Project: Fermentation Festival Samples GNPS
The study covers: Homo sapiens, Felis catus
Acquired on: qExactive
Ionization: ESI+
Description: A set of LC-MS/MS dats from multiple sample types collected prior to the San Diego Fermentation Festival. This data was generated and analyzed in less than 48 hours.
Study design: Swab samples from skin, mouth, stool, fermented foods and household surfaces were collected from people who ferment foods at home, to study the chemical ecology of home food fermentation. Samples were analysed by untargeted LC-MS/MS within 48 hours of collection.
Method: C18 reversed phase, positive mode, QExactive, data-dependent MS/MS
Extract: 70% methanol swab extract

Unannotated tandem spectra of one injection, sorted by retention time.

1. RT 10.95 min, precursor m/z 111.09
102.9567 1
111.0919 100

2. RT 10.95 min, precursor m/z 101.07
101.0349 60
101.0714 100
101.0793 13
101.1077 30

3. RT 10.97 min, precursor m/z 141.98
100.0509 100
100.0874 15
100.9571 11
101.0714 5
111.0920 2
113.9639 19
116.9717 3
118.9675 87
124.0870 2
125.1072 11

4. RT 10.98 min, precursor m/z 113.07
113.0596 12
113.0713 58
113.0904 95
113.1074 100

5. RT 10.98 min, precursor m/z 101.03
101.0349 78
101.0713 100
101.1077 29

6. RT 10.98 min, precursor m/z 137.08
109.0649 5
109.1014 2
110.0716 26
120.0804 1
137.0819 100

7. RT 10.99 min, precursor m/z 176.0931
107.9672 17
108.0558 8
134.0711 26
135.0665 42
135.0786 6
136.0742 39
149.0822 20
176.0928 100

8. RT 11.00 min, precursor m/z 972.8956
197.0112 27
198.9913 7
213.0067 29
214.9853 38
229.0012 100
232.9954 7
247.0114 17
248.9897 4
435.2759 16
449.2896 6
600.9971 4
604.6421 4
904.7372 4
937.8622 81

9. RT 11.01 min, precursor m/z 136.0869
107.0606 2
108.0561 1
108.0890 1
109.0109 1
109.0763 29
119.0604 7
121.0642 1
121.1011 3
136.0868 100

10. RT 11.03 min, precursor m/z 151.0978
105.0703 2
107.0606 2
107.0858 5
109.0648 2
109.0763 9
110.0716 51
111.0793 76
123.0796 3
124.0870 15
134.0713 10
151.0977 100

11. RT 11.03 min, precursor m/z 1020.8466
197.0112 25
213.0065 46
214.9856 42
229.0013 100
240.9832 22
247.0118 28
254.9620 27
254.9989 21
281.1044 24
325.0788 17
339.0919 21
435.2783 20
601.4846 80
769.6732 76

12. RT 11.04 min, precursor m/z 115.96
115.9639 10
116.0706 46
116.1072 35
116.1436 100

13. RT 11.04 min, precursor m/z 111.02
106.0151 100

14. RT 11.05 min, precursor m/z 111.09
102.9568 1
111.0919 100

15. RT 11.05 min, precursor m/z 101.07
101.0349 76
101.0714 100
101.0792 13
101.1077 30

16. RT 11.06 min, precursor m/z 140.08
111.0919 3
116.9721 100
122.0714 32
123.0552 4
123.0917 8
140.0817 47

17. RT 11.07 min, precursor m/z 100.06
100.0403 5
100.0510 17
100.0760 100
100.1124 15

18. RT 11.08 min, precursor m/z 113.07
111.0914 3
113.0713 100

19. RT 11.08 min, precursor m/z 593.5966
282.2782 2
309.3261 22
310.3099 100
327.3361 12

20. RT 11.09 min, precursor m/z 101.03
101.0349 81
101.0713 100
101.0792 14
101.1077 29

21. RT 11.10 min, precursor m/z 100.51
100.0396 5
100.0508 13
100.0761 100
100.1124 17

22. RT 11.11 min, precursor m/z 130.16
112.9670 20
113.0987 8
113.9639 54
130.1590 100

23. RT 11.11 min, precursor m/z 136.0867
107.0604 2
108.0443 1
108.0890 1
109.0108 5
109.0763 26
119.0601 8
121.1014 2
136.0868 100

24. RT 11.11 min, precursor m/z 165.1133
107.0607 8
111.0919 12
119.0856 6
122.0714 14
123.0665 11
123.0916 11
124.0870 59
125.0946 12
136.0869 5
137.0593 5
137.0959 6
138.1022 8
148.0868 37
165.1135 100

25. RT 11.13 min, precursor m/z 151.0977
105.0702 2
107.0609 2
107.0857 6
109.0651 2
109.0763 9
109.1015 2
110.0715 48
111.0793 72
123.0798 3
124.0869 13
133.1014 2
134.0712 10
151.0977 100

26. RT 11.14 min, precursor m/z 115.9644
115.9640 7
116.0710 28
116.1075 26
116.1436 100

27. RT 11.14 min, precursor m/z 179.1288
110.0714 3
111.0921 2
120.0557 3
136.0867 4
137.0821 100
138.1028 7
155.9746 3
161.0816 4
162.1021 4
179.1288 13

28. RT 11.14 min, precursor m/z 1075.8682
171.0137 28
197.0108 17
213.0061 21
214.9858 28
229.0010 100
230.0023 21
232.9962 8
247.0117 20
254.9633 9
281.1045 10
283.0849 17
601.4849 27
602.4886 35
770.6752 16

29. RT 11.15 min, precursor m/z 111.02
106.0152 100

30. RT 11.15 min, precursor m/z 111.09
102.9567 1
106.0151 1
111.0919 100

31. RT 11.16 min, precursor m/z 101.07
101.0349 70
101.0714 100
101.1077 28

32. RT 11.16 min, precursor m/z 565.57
281.2949 22
282.2787 98
299.3053 13
309.3254 25
310.3098 100
327.3372 11

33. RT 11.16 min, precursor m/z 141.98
100.0509 93
100.0872 13
100.9570 9
101.0710 4
111.0920 2
113.9639 20
116.9720 2
118.9675 100
125.0707 2
125.1073 7
131.9742 5
141.9838 2

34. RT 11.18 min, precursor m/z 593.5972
309.3259 22
310.3099 100
327.3363 13

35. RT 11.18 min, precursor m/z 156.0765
110.0716 100
114.0663 16
139.0741 25
156.0789 4

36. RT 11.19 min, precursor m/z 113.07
113.0600 17
113.0713 59
113.0838 13
113.0904 77
113.1076 100

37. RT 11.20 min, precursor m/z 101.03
101.0349 86
101.0713 100
101.1077 27

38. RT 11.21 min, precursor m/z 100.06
100.0402 6
100.0510 19
100.0761 100
100.1124 16

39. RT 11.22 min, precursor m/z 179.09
110.0717 4
111.0920 2
120.0558 3
137.0821 100
138.1024 4
155.9746 2
161.0819 3
162.1026 5
179.0926 24

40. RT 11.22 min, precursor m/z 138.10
110.0713 1
111.0919 5
120.0552 1
121.0762 34
138.1024 100

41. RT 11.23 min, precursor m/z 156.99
111.0749 2
115.9643 100
133.9746 20
139.1116 2

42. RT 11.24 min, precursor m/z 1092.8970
171.0134 25
197.0111 21
213.0062 28
214.9856 22
229.0011 87
232.9955 9
247.0115 26
267.0897 18
281.1050 28
297.1007 10
299.0795 18
325.0757 24
601.4857 100
769.6713 46

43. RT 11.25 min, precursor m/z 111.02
110.0716 4
111.0438 1
111.0556 1
111.0679 2
111.0919 100

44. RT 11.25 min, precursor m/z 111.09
102.9569 1
111.0919 100

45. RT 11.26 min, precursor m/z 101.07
101.0349 77
101.0713 100
101.1076 33

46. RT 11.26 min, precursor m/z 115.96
110.9584 100

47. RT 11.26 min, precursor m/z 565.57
281.2946 25
282.2787 99
299.3052 14
309.3259 23
310.3099 100
327.3376 12

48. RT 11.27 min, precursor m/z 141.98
100.0509 82
100.0873 13
100.9571 11
101.0713 4
113.9638 15
118.9675 100
125.1074 7
131.9742 4

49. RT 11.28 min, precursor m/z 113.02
113.0601 20
113.0713 80
113.0838 15
113.0905 100
113.1075 96

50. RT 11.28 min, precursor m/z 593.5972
309.3260 24
310.3099 100
327.3366 12

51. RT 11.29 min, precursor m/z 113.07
113.0599 15
113.0713 65
113.0838 15
113.0905 100
113.1074 98

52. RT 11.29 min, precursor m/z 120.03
105.0702 100

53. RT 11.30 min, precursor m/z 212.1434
120.0810 26
181.1014 29
197.1312 5
212.1432 100

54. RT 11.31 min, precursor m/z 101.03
101.0349 91
101.0714 100
101.1077 27

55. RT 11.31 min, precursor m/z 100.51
100.0396 4
100.0511 15
100.0760 100
100.1125 16
100.9567 2

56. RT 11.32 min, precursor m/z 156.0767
110.0715 100
111.0919 2
114.0664 14
115.0503 2
139.0739 36
156.0786 7

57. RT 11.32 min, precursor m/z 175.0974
107.0611 6
125.9365 4
131.0855 6
134.0710 30
135.0788 23
148.0864 24
175.0980 100

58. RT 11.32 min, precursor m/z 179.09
110.0714 4
120.0557 4
121.0760 2
136.0868 3
137.0821 100
138.1024 4
155.9746 4
161.0822 2
162.1026 4
179.0925 21

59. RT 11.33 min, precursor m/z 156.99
111.0749 5
115.9643 100
133.9746 19
139.1117 2

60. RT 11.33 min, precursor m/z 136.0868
107.0608 2
108.0555 1
109.0106 2
109.0763 30
119.0606 6
121.0641 1
121.1010 1
136.0868 100

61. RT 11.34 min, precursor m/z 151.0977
105.0702 2
107.0608 2
107.0859 6
109.0648 3
109.0763 8
109.1017 2
110.0715 43
111.0793 73
123.0797 3
124.0870 12
134.0712 11
151.0977 100

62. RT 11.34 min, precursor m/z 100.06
100.0400 6
100.0509 19
100.0760 100
100.1124 14

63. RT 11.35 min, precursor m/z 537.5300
281.2947 22
282.2786 100
299.3052 14

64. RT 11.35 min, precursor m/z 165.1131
107.0604 10
110.0715 7
111.0919 11
122.0231 9
122.0714 19
123.0667 16
123.0915 14
124.0504 7
124.0870 73
125.0946 12
137.0959 7
138.1025 9
148.0866 36
165.1133 100

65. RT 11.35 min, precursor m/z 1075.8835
171.0138 26
197.0110 21
213.0067 30
214.9853 34
229.0013 100
232.9962 17
247.0113 33
254.9622 16
254.9985 16
267.0890 21
281.1054 23
297.1000 15
601.4841 51
769.6721 36

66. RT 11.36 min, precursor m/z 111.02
102.9567 79
106.0152 100

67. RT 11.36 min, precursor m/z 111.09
102.9563 1
106.0150 1
111.0919 100

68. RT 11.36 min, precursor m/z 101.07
101.0349 73
101.0713 100
101.1077 34

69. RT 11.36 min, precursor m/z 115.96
115.9642 24
116.0704 31
116.1069 33
116.1435 100

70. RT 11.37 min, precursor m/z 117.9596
100.0536 4
100.1123 100
111.0610 5
115.9641 11
117.9597 23

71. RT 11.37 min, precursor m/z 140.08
116.9721 100
122.0714 15
123.0555 3
123.0917 5
140.0817 24

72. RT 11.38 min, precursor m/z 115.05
115.0502 100
115.0757 29
115.0869 33
115.0950 77
115.1232 23

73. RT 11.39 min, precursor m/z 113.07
100.9571 5
102.9551 6
113.0713 100

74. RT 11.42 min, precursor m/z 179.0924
110.0717 3
111.0919 2
120.0557 4
136.0870 3
137.0821 100
138.1024 5
155.9743 3
161.0821 3
162.1022 4
179.0928 22

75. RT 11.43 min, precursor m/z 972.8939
197.0111 19
198.9909 12
213.0070 34
214.9855 36
229.0012 100
230.9803 6
232.9962 13
247.0119 29
248.9921 4
435.2781 13
449.2924 6
829.7480 3
846.3381 3
937.8598 92

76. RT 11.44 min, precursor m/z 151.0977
105.0701 2
107.0608 2
107.0858 5
109.0648 2
109.0762 8
109.1016 3
110.0716 52
111.0794 78
123.0797 2
124.0872 10
134.0712 10
151.0977 100

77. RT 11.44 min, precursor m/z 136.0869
107.0607 4
108.0557 1
108.0886 1
109.0106 2
109.0763 33
117.9598 2
118.1543 1
119.0603 7
121.0635 2
121.1012 2
133.9412 1
136.0869 100

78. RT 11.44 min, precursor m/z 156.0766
110.0716 100
114.0664 13
139.0739 22
156.0779 7

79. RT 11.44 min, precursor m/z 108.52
108.0559 54
108.0811 100

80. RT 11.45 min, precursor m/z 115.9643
115.9643 50
116.0710 24
116.1072 31
116.1436 100

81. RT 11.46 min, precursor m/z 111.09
102.9566 2
106.0153 1
111.0919 100

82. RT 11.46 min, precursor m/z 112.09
100.9572 2
107.0126 1
112.0872 100

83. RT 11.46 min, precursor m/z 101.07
100.9576 1
101.0349 67
101.0713 100
101.1076 27

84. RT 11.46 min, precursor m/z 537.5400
281.2948 20
282.2787 100
299.3054 14
300.0623 3

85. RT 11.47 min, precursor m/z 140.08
116.9721 100
122.0714 16
123.0554 4
123.0918 6
126.9676 2
140.0816 26

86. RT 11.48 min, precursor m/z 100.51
100.0397 5
100.0509 13
100.0760 100
100.1124 19

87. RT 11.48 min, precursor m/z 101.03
101.0349 57
101.0714 100
101.1078 15

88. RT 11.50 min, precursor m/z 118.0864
100.1125 35
118.0864 100

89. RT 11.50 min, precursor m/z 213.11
120.0808 4
121.0845 7
128.9797 2
129.0476 2
145.0426 2
165.9494 2
182.1039 12
213.1115 100

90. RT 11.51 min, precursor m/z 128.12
100.0872 7
110.0715 3
110.0967 2
111.0552 3
111.0919 100
128.1180 16

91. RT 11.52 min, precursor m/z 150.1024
107.0603 1
108.9044 1
109.0762 14
110.0601 1
110.0840 13
122.9645 1
123.0916 2
133.0760 13
150.1023 100
